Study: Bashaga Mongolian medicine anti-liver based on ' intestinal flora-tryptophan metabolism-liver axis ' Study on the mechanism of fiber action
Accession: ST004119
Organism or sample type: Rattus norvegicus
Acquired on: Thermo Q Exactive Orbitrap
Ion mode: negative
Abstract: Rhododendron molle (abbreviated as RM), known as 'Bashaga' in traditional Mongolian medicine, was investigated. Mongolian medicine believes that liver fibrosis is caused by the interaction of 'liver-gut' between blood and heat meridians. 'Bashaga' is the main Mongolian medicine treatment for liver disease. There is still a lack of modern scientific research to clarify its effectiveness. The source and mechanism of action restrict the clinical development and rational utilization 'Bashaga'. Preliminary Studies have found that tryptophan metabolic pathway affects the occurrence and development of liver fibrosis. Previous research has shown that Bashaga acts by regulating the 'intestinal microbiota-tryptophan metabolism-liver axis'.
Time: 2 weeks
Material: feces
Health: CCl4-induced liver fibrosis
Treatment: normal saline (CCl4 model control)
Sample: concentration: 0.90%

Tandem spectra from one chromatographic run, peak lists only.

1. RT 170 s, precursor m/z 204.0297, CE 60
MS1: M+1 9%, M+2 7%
#m/z (Th)|RelativeIntensity
58.002|11.8
61.987|13.3
67.922|14.5
79.956|20.5
104.049|14.5
131.036|100.0
132.044|55.3
147.150|14.0
159.032|26.8
159.055|14.8
160.039|52.2

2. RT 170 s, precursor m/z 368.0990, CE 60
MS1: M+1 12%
#m/z (Th)|RelativeIntensity
61.987|100.0
67.986|20.8
71.063|21.7
79.956|50.1
80.964|37.1
132.044|25.4
144.044|22.9
160.039|97.3
162.055|39.0

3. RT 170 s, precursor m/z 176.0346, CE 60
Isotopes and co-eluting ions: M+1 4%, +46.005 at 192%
#m/z (Th)|RelativeIntensity
52.035|48.5
90.034|100.0
118.965|70.8
138.115|72.5

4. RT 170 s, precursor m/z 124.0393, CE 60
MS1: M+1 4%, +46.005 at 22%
#m/z (Th)|RelativeIntensity
58.559|33.1
68.895|38.4
72.725|34.4
87.924|100.0
92.343|45.1
101.791|39.9
115.220|38.2
116.453|37.6
121.206|42.4

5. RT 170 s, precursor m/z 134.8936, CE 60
#m/z (Th)|RelativeIntensity
65.013|100.0
88.983|46.5
92.024|81.9
115.032|39.2

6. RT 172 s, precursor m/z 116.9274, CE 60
#m/z (Th)|RelativeIntensity
99.924|100.0
100.925|10.2
116.927|14.4

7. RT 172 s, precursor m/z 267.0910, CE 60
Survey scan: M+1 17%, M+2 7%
#m/z (Th)|RelativeIntensity
79.956|100.0
80.964|19.5
84.982|3.0

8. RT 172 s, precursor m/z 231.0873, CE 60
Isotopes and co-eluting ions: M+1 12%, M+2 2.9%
#m/z (Th)|RelativeIntensity
59.012|19.9
79.956|100.0
80.964|30.6
85.028|61.3
93.126|14.1
99.924|34.3

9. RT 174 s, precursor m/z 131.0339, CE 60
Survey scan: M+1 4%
#m/z (Th)|RelativeIntensity
57.694|14.2
87.044|100.0
91.465|13.6
94.312|19.2
107.169|15.3
114.624|14.8

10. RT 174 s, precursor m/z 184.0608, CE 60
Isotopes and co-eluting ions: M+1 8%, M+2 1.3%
#m/z (Th)|RelativeIntensity
57.889|6.6
59.012|100.0
61.987|12.3
66.034|10.9
84.044|44.6
94.028|40.3
97.016|41.7
107.975|8.3
112.039|61.5
124.039|41.7

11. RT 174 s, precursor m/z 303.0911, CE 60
#m/z (Th)|RelativeIntensity
61.987|6.4
79.956|56.7
80.964|100.0
86.102|5.2
138.129|4.8
160.038|4.9
165.833|5.8
167.203|5.7
177.876|5.1
258.940|4.9

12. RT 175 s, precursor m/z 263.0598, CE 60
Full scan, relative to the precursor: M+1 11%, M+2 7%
#m/z (Th)|RelativeIntensity
53.018|9.5
79.956|48.7
80.964|100.0
96.955|10.7
103.919|10.6
146.048|19.6
